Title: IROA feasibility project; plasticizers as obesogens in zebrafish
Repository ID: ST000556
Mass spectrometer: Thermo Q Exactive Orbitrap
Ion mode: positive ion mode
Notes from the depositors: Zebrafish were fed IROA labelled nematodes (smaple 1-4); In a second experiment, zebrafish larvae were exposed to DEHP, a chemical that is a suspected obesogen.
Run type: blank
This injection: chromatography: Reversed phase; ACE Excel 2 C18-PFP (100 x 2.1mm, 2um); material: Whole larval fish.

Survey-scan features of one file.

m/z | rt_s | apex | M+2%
95.060 | 941 | 6.1e4 | -
331.190 | 941 | 6.0e4 | -
167.055 | 941 | 5.2e4 | -
568.188 | 941 | 3.7e4 | 42
90.976 | 942 | 1.2e5 | -
84.058 | 943 | 4.8e4 | -
71.085 | 943 | 4.4e4 | -
812.607 | 944 | 5.1e4 | -
393.200 | 944 | 6.5e4 | -
235.205 | 944 | 5.8e4 | -
389.266 | 944 | 4.3e4 | -
83.040 | 945 | 3.9e4 | -
88.076 | 946 | 1.2e5 | -
74.060 | 946 | 1.9e5 | -
256.299 | 946 | 1.7e5 | -
84.058 | 946 | 6.9e4 | -
85.101 | 946 | 5.4e4 | -
111.522 | 946 | 4.8e4 | -
71.085 | 946 | 1.6e5 | -
90.526 | 946 | 1.3e5 | -
219.175 | 946 | 7.2e4 | -
786.596 | 946 | 4.9e4 | -
241.890 | 946 | 4.1e4 | -
102.535 | 946 | 3.9e4 | -
243.187 | 947 | 7.1e4 | -
83.041 | 947 | 5.1e4 | -
304.297 | 947 | 9.4e4 | -
243.389 | 947 | 6.2e4 | -
90.507 | 947 | 4.0e4 | -
832.586 | 947 | 3.7e4 | -
356.351 | 947 | 5.6e4 | -
81.520 | 947 | 5.5e4 | -
83.080 | 948 | 4.7e4 | -
83.081 | 948 | 3.9e4 | -
810.600 | 948 | 2.9e5 | -
422.290 | 949 | 1.3e5 | -
405.262 | 949 | 1.1e5 | -
331.284 | 949 | 8.0e4 | -
127.111 | 949 | 2.5e5 | -
427.243 | 949 | 1.2e5 | -
646.537 | 949 | 6.1e4 | -
313.272 | 949 | 5.1e4 | -
279.158 | 949 | 4.4e4 | -
90.976 | 949 | 1.3e5 | -
109.101 | 949 | 5.1e4 | -
95.060 | 950 | 5.4e4 | -
74.096 | 950 | 5.4e4 | -
97.076 | 950 | 8.1e4 | -
243.181 | 950 | 3.7e4 | -
85.076 | 950 | 4.7e4 | -
81.521 | 951 | 3.8e4 | -
242.181 | 951 | 2.0e5 | -
90.526 | 951 | 1.1e5 | -
832.579 | 951 | 4.4e4 | -
433.988 | 951 | 3.7e4 | -
84.058 | 952 | 6.4e4 | -
71.085 | 953 | 7.5e4 | -
83.040 | 955 | 4.2e4 | -
113.071 | 955 | 5.3e4 | -
123.080 | 955 | 4.9e4 | -
90.526 | 955 | 9.7e4 | -
85.076 | 956 | 1.5e5 | -
437.231 | 957 | 1.4e5 | -
85.076 | 957 | 1.3e5 | -
90.526 | 957 | 8.8e4 | -
242.390 | 958 | 3.7e4 | -
94.065 | 958 | 5.1e4 | -
242.178 | 958 | 3.6e4 | -
99.531 | 959 | 1.2e5 | -
242.263 | 960 | 8.4e4 | -
90.976 | 960 | 1.4e5 | -
80.948 | 961 | 8.4e4 | -
337.235 | 962 | 3.1e5 | -
332.278 | 962 | 2.4e5 | 2
259.189 | 963 | 4.0e4 | -
433.991 | 963 | 3.9e4 | -
452.241 | 964 | 2.2e5 | -
313.272 | 965 | 1.5e5 | -
256.263 | 965 | 2.0e5 | -
255.231 | 965 | 8.1e4 | -
85.076 | 965 | 1.6e5 | -
81.045 | 965 | 1.1e5 | -
88.076 | 965 | 1.1e5 | -
429.261 | 966 | 4.4e4 | -
389.267 | 966 | 8.4e4 | -
433.989 | 967 | 4.4e4 | -
422.291 | 968 | 5.6e4 | -
127.111 | 969 | 2.7e5 | -
427.243 | 969 | 4.9e4 | -
453.242 | 970 | 7.0e4 | -
282.279 | 970 | 1.3e5 | -
88.076 | 970 | 1.1e5 | -
90.526 | 970 | 8.2e4 | -
97.076 | 970 | 7.5e4 | -
90.976 | 970 | 1.4e5 | -
85.076 | 972 | 1.5e5 | -
81.045 | 972 | 1.2e5 | -
123.079 | 972 | 3.8e4 | -
88.076 | 974 | 1.1e5 | -
85.076 | 974 | 1.3e5 | -
85.076 | 976 | 9.8e4 | -
88.076 | 976 | 1.2e5 | -
90.526 | 976 | 8.0e4 | -
97.076 | 976 | 7.7e4 | -
90.976 | 977 | 1.4e5 | -
434.467 | 977 | 3.7e4 | -
88.076 | 981 | 1.1e5 | -
90.526 | 982 | 8.0e4 | -
467.317 | 982 | 2.8e5 | -
462.360 | 982 | 2.2e5 | -
445.334 | 982 | 1.7e5 | -
97.076 | 982 | 7.5e4 | -
85.076 | 983 | 1.7e5 | -
85.076 | 984 | 9.3e4 | -
463.362 | 984 | 6.4e4 | -
405.262 | 986 | 4.2e4 | -
434.467 | 987 | 3.7e4 | -
85.076 | 987 | 8.5e4 | -
88.076 | 988 | 1.1e5 | -
90.526 | 988 | 7.8e4 | -
94.065 | 988 | 5.3e4 | -
179.070 | 989 | 5.6e4 | -
123.079 | 989 | 4.6e4 | -
85.076 | 991 | 8.9e4 | -
370.355 | 992 | 5.9e4 | -
369.350 | 994 | 2.1e5 | -
90.526 | 996 | 8.8e4 | -
85.076 | 996 | 9.7e4 | -
279.158 | 997 | 1.3e5 | -
422.327 | 997 | 4.5e4 | -
436.340 | 997 | 4.2e4 | -
167.033 | 998 | 6.5e4 | -
71.086 | 998 | 4.9e4 | -
429.240 | 999 | 3.9e4 | -
81.520 | 999 | 4.1e4 | -
445.120 | 1001 | 1.0e5 | -
633.150 | 1002 | 2.7e5 | 45
371.100 | 1002 | 2.2e5 | 19
223.063 | 1002 | 1.7e5 | -
446.120 | 1002 | 5.4e4 | -
593.159 | 1002 | 3.8e4 | -
402.357 | 1002 | 4.4e4 | -
81.520 | 1004 | 3.8e4 | -
81.520 | 1006 | 5.3e4 | -
81.520 | 1008 | 5.0e4 | -
74.096 | 1008 | 5.9e4 | -
226.951 | 1009 | 1.2e5 | -
782.563 | 1010 | 6.0e4 | -
81.520 | 1010 | 5.0e4 | -
776.227 | 1010 | 3.7e4 | -
721.572 | 1010 | 4.3e4 | -
218.919 | 1010 | 4.2e4 | -
699.593 | 1011 | 5.6e4 | -
198.861 | 1011 | 3.7e4 | -
71.061 | 1012 | 7.4e4 | -
72.081 | 1012 | 6.1e4 | -
146.980 | 1013 | 2.5e5 | -
88.076 | 1013 | 1.7e5 | -
196.864 | 1013 | 3.8e4 | -
94.065 | 1013 | 1.1e5 | -
158.964 | 1014 | 5.2e4 | -
289.177 | 1014 | 4.4e4 | -
90.977 | 1014 | 2.2e5 | -
81.520 | 1014 | 5.3e4 | -
115.086 | 1014 | 4.9e4 | -
131.533 | 1014 | 5.1e4 | -
330.204 | 1015 | 9.0e4 | -
90.526 | 1015 | 9.7e4 | -
87.055 | 1015 | 7.9e4 | -
82.945 | 1015 | 4.5e4 | -
167.100 | 1016 | 8.4e4 | -
102.535 | 1016 | 3.8e4 | -
165.113 | 1016 | 2.6e5 | -
104.107 | 1016 | 9.7e4 | -
111.066 | 1017 | 1.7e5 | -
139.097 | 1017 | 4.3e4 | -
108.081 | 1017 | 9.9e4 | -
133.076 | 1017 | 6.3e4 | -
81.521 | 1017 | 4.9e4 | -
84.081 | 1017 | 4.6e4 | -
114.091 | 1018 | 4.7e4 | -
107.967 | 1018 | 1.0e5 | -
230.140 | 1018 | 8.2e4 | -
122.096 | 1018 | 4.9e4 | -
130.061 | 1018 | 4.8e4 | -
167.012 | 1018 | 4.3e4 | -
125.082 | 1019 | 1.6e5 | -
123.092 | 1019 | 1.4e5 | -
206.140 | 1019 | 5.4e4 | -
705.582 | 1019 | 4.0e4 | -
80.948 | 1019 | 1.3e5 | -
177.113 | 1019 | 6.4e4 | -
122.547 | 1020 | 1.1e5 | -
130.098 | 1020 | 6.6e4 | -
206.894 | 1020 | 4.3e4 | -
194.118 | 1020 | 6.4e4 | -
162.102 | 1021 | 4.0e4 | -
80.050 | 1021 | 2.7e5 | -
138.102 | 1021 | 2.3e5 | -
97.052 | 1021 | 1.6e5 | -
